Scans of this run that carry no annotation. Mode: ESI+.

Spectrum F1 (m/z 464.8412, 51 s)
464.8374 999
455.3310 926
401.3012 705
455.8320 648
318.1111 600
182.1512 436
393.2446 207

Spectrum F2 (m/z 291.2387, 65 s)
85.0280 999
291.2355 930
229.1428 180
127.1101 34
147.1205 25
109.1014 15

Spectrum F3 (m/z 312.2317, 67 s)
251.1271 999
252.1304 283
107.0107 257
234.8923 121
103.1274 48

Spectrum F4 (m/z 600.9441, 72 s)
310.2142 999
310.7136 716
311.2105 583
207.1047 545
280.1634 316
258.1553 272
455.3198 244
394.1976 159
183.0678 145
518.8710 140
329.1858 116
473.2931 114
123.9824 102
103.1316 82
412.2148 74
85.0277 68

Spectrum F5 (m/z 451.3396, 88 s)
416.3099 999
341.2789 274
434.3195 266
393.1659 249
415.3025 130
244.1769 111
397.2851 91
178.1319 65
416.7155 49
340.2746 44

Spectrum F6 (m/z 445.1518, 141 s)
429.1153 999
385.0877 515
89.0575 141
428.2064 35
193.0437 28
209.0409 24

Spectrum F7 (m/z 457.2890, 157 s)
457.2826 999
297.1974 170
439.2719 153
369.1851 98
379.2419 51

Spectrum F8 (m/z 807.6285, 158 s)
377.2989 999
359.2886 953
378.3036 172
358.2821 136
360.2924 100
341.2783 83
260.1731 45
323.2697 43
204.1802 42
184.1403 26
395.3074 24
245.1539 23
340.2746 22
360.4020 21
199.1462 19
189.1582 18
342.2832 15
790.6121 14

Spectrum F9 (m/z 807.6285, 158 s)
377.2988 999
807.6188 299
359.2889 268
378.3018 140
789.6098 67
358.2841 62
341.2726 57
395.3080 30
162.1379 24
211.1445 20
495.2564 16
376.2968 14
361.2854 13
396.2320 13
123.1116 12

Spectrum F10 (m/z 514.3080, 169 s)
100.1118 999
69.0683 221
95.0827 216
294.1709 175
135.0802 175
120.0532 172
140.9841 164
123.0419 157
341.1954 82
234.0471 60
250.1815 60

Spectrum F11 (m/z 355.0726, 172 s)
73.0474 999
104.0779 241
209.1572 98
97.1071 53

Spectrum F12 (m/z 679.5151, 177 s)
679.5109 999
429.1599 362
367.1512 202
661.5123 75
346.1401 39

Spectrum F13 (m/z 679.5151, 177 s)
679.5115 999
294.9500 229
368.1477 217
661.4970 117
381.2043 98
434.2215 61
333.2045 50

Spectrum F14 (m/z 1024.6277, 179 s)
1024.6194 999
133.0850 293
89.0561 174
219.1435 145
123.0422 139
691.2978 115
264.1508 115
166.0923 101
175.1295 85
1007.6029 38

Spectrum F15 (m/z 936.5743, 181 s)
936.5645 999
919.5418 121
509.2763 94
265.1643 38

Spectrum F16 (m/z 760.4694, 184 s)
760.4595 999
743.4326 341
251.1380 249
298.1521 229
373.2104 140
730.9229 130
161.1168 116
660.4000 111
481.2597 104
397.2402 102
133.0900 52
743.5098 42

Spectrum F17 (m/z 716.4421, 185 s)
716.4336 999
549.3187 585
595.3414 473
131.0700 450
251.1412 384
416.2832 335
700.4158 181
568.3990 181
359.1452 169
491.2919 150
457.2338 119
404.1998 105
459.2554 75
699.4118 46

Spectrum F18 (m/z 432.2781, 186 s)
175.1114 999
73.0652 767
176.1152 170
414.3797 135
308.1715 120
307.1681 113
211.1465 68
145.0642 67
129.0717 53
147.0797 51
241.1584 37
104.9920 29

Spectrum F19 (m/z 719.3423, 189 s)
719.3352 999
371.1635 412
473.2511 215
283.0857 189
372.1685 83
636.0881 79
230.1512 79
415.1919 76
133.0907 68
404.2516 54
359.1559 43
89.0596 39

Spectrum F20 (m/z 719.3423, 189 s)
719.3337 999
371.1648 159
602.0751 107
424.3683 105
701.3636 67

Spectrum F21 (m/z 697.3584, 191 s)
371.1616 999
388.1763 163
565.3600 118
540.3079 52

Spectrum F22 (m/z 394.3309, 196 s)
394.3264 999
225.1075 110
99.0784 85
228.9776 80

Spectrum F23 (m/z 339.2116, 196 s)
227.0789 999
69.0667 242
95.0464 159
133.0631 136
283.1396 125
135.1166 38

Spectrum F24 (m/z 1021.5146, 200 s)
1021.5039 999
879.8675 132
185.0757 111
427.3030 107
104.1070 101
183.0997 56
458.3905 20

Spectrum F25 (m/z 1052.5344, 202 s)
227.0818 999
795.3657 320
849.4498 310
159.0795 262
565.3199 197
1035.4897 154
106.1121 145
796.3767 122
210.1177 119
511.2235 95
228.0827 91
533.2921 83
1036.5524 81
512.2178 63
542.3206 63
742.3716 57
325.1789 49

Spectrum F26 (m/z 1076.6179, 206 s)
251.1625 999
849.4564 460
493.2605 361
209.1178 347
535.3093 281
73.0650 216
565.3146 206
135.0787 173
281.1716 168
819.4413 166
475.2394 144
369.2374 124
159.0799 121
458.2378 112
741.3696 111
210.1187 109
817.4221 105
1059.5792 100

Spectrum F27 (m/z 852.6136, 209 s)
852.6025 999
87.0434 508
605.3380 202
640.5283 161
486.8267 132
459.2449 120
131.0695 105
627.3284 84
784.4942 49

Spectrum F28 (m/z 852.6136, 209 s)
852.6036 999
520.2637 127
701.1883 123
518.3206 113
836.6011 89
651.9812 74
834.4865 60
835.4654 58
602.3115 52
459.2428 51
530.3276 18

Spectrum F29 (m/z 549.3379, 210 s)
549.3304 999
248.1660 274
209.0737 138
490.3205 94
165.0503 86
395.2069 73
507.2455 65
467.3306 50
324.1383 49
184.0731 38
464.1195 37
490.3539 34
245.1515 23

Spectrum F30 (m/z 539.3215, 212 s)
539.3204 999
407.2710 235
376.3206 206
179.0298 113

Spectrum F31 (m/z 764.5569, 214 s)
764.5508 999
229.2135 130
601.3156 126
270.3136 110
602.2112 52
601.2081 37
579.1629 27
101.0586 23

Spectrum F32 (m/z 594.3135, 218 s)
594.3071 999
104.1078 507
321.0491 225
185.0750 111
478.2651 107
419.1833 105
558.4398 97
577.1251 72
270.3175 47
578.3865 38

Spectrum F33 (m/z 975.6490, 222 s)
522.3558 999
487.3520 750
488.3540 630
489.3596 473
523.3565 166
470.3466 156
504.3416 118
496.3468 115
347.3367 106
184.0750 71
346.3292 57
348.3363 49
518.3152 41
545.3339 37

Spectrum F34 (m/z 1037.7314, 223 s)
551.3834 999
1037.7229 190
552.3826 145
531.3192 74
146.9833 52
529.3891 44
552.5917 39
550.3868 36
492.3161 14

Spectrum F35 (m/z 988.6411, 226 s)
509.3319 999
502.2869 575
954.6638 330
742.2060 253
988.6371 181

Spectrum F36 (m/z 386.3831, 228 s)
386.3800 999
123.1157 137

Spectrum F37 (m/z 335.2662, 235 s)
133.0827 999
151.0940 896
209.1474 437
89.0596 374

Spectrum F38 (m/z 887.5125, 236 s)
887.5031 999
625.5131 61
360.1523 57
298.3441 43
691.9174 21

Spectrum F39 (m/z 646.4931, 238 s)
646.4872 999
323.1937 420
347.1954 310
586.1873 220
235.0920 207
71.0851 204
216.0967 165
531.3164 144
494.1397 112
184.0740 98
527.8869 97
509.3378 90
91.0523 89
461.2856 73
282.2885 71
315.1512 71
133.1186 63
159.0410 58

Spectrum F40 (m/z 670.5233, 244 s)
283.2660 999
284.2631 180
201.1099 135
109.9431 74
93.0672 69
531.2125 32

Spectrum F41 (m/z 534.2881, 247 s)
399.3194 999
427.2468 861
82.9444 652
434.1510 522
420.1554 494
104.1075 437

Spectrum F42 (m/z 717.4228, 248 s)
717.4150 999
389.1857 232
682.5630 195
373.2159 156
262.0808 154
420.2273 126
659.3413 71
545.4367 47
658.3705 39

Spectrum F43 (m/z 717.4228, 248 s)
717.4169 999
373.2154 175
602.5253 133
390.1839 117
546.3481 81
389.1850 49

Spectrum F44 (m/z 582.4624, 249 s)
524.3690 999
525.3746 302
355.1471 292
299.1570 251
565.4312 244
477.9958 191
283.2643 125
105.1082 106
477.1038 67
214.1881 44

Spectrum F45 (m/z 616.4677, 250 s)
256.1812 999
525.2979 541
599.3820 520
221.1333 499
351.2863 362
353.2211 301
599.4520 134

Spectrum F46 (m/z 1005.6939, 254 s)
524.3702 999
751.3441 69
885.6374 38
519.3258 32

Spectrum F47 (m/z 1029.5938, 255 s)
1029.5862 999
546.3458 236
526.2862 184
185.9925 79
107.0504 75
614.7517 40
524.3700 33
912.4670 24

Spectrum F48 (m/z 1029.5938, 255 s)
1029.5859 999
526.2877 300
547.3549 282
504.3064 241
191.1052 239
548.3569 221
546.3493 182
550.3929 89
1013.3691 78

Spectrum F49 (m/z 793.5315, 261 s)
713.5679 999
221.1777 134
714.5692 126
113.0593 93
406.2830 85
695.5561 66
81.0187 54
579.4405 53
325.2143 42
136.0701 36
677.5564 36
192.1329 34
184.0749 31
734.4302 29
145.0999 28
266.1731 27
111.0444 27
673.5732 23

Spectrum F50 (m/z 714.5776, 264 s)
714.5707 999
358.1488 291
309.1953 180
697.5120 107
389.3905 105
357.1490 101

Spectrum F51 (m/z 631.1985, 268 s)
357.0695 999
358.0696 867
371.1013 584
356.0691 572
355.0731 527
224.0659 493
268.9937 373
281.0551 348
344.0178 328
73.0468 315
225.0606 312
223.0615 291
149.0450 272
283.0516 236
374.1015 236
341.0225 232
432.0883 226
312.2112 213

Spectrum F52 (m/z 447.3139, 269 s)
149.0208 999
191.1053 928
109.1003 886
343.0115 769
267.0477 582
283.1132 575
137.0543 452
429.0724 371
85.1043 341

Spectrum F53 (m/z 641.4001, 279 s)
641.3964 999
404.2874 323
383.2408 132
505.3143 98
479.3856 48

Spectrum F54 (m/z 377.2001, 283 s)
295.1945 999
151.0982 895
294.9496 399
191.0355 385

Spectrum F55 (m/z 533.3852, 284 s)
179.0653 999
239.0875 602
460.2223 562
459.2588 547
454.3691 537
453.3684 374

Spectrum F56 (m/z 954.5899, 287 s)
954.5825 999
895.5070 137
771.5170 136
829.9073 107
447.2753 97
932.5391 84
905.3722 61
838.3818 49

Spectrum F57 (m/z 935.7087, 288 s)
935.6992 999
631.4550 99

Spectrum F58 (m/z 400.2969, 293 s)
181.0830 999
133.0839 940
141.0874 864

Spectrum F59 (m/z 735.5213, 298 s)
305.1341 999
97.0657 614
735.5145 498
287.1221 367
166.0868 294
225.1205 231
173.0943 212
325.9105 207
465.2066 187
223.1065 136
306.1348 132
453.1662 118
271.1182 88
654.4561 86
733.2382 54

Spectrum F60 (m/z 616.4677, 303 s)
616.4678 999
415.2550 290
599.4409 285
533.3791 231
449.3476 199
117.0873 191
382.3570 122
108.0536 113
93.0699 102
357.2428 100
177.1090 64

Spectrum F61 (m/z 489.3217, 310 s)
377.1884 999
165.0921 491
378.1866 417
81.0711 411
321.1232 389
453.2225 144
423.2151 132
404.2456 125
433.2460 98
137.0991 88

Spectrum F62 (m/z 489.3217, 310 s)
165.0932 999
433.2480 641
377.1849 532
134.0876 230
321.1324 210
137.0954 155
434.2566 116
415.1997 77

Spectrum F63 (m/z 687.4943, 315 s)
687.4962 999
329.2432 285
357.1490 223
220.0653 123
99.0425 122
522.1097 109
177.1143 76
73.0478 70
137.0984 69
415.0343 59

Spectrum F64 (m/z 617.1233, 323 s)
617.1178 999
89.0610 121
133.0859 119
284.0518 108
600.4290 76
365.2621 73
111.1183 53
335.1631 44
227.0647 40
419.0251 38

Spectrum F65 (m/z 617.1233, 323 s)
617.1213 999
340.2931 166
133.0875 145
297.0859 100
284.0504 99
285.0706 81
359.0603 80
355.0702 74
281.0484 57
225.0602 54
195.1199 43
409.2265 41
299.0724 32

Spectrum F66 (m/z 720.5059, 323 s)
720.4988 999
213.1638 188
339.2945 184
357.2416 172
438.2497 90
259.1536 84

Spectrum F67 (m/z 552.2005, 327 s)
281.0489 999
355.0670 853
73.0458 343
266.9976 298
221.0821 274
341.0177 260
223.0604 254
371.0990 177
356.0690 132
147.0613 126
429.0897 124
207.0280 114
534.3915 112
224.0625 92
133.0860 58
295.0982 50
74.0422 38
265.0122 32

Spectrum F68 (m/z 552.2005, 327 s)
355.0690 999
371.0988 497
356.0694 248
281.0484 223
429.0876 200
445.1208 185
286.2230 141
223.0639 123
89.0581 98
221.0831 94
341.0178 94
327.2257 62
266.9979 58
224.0603 49
207.1956 41
297.0786 36
281.1263 20
430.0881 17

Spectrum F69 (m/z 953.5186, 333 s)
953.5131 999
848.5143 38

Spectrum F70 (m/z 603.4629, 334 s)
603.4582 999
193.1254 239
365.1885 210
155.0088 132
525.9008 126
361.2743 112
85.1021 77
319.2318 63

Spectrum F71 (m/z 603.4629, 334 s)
603.4626 999
525.8983 286
60.0648 184
347.2214 153
323.2021 138
165.0901 129
315.1768 86
470.3608 84
393.2589 47

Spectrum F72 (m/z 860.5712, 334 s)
600.5059 999
184.0744 846
802.5383 705
185.1311 314
313.2756 308
159.0772 267
803.5429 232
599.5056 192
538.2756 181
95.0863 154
801.4985 129
147.1146 125
314.2766 114
185.0732 109
270.2275 91
285.2447 82
601.5114 82
117.0678 76

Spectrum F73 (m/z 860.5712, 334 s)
600.5054 999
802.5377 993
599.4999 414
803.5363 365
601.5101 324
313.2733 304
344.2574 281
184.0755 192
270.2287 153
521.2534 71
407.3115 44
667.5342 40
785.5372 35

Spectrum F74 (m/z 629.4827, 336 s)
629.4771 999
133.0639 239
365.2636 168
376.2531 128
568.4482 78
532.1742 73
129.0894 69
148.1266 47

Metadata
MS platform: 6560 Q-TOF LC/MS
Study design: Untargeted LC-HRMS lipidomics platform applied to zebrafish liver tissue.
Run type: pooled QC
Project: Lipidomics of zebrafish liver tissues
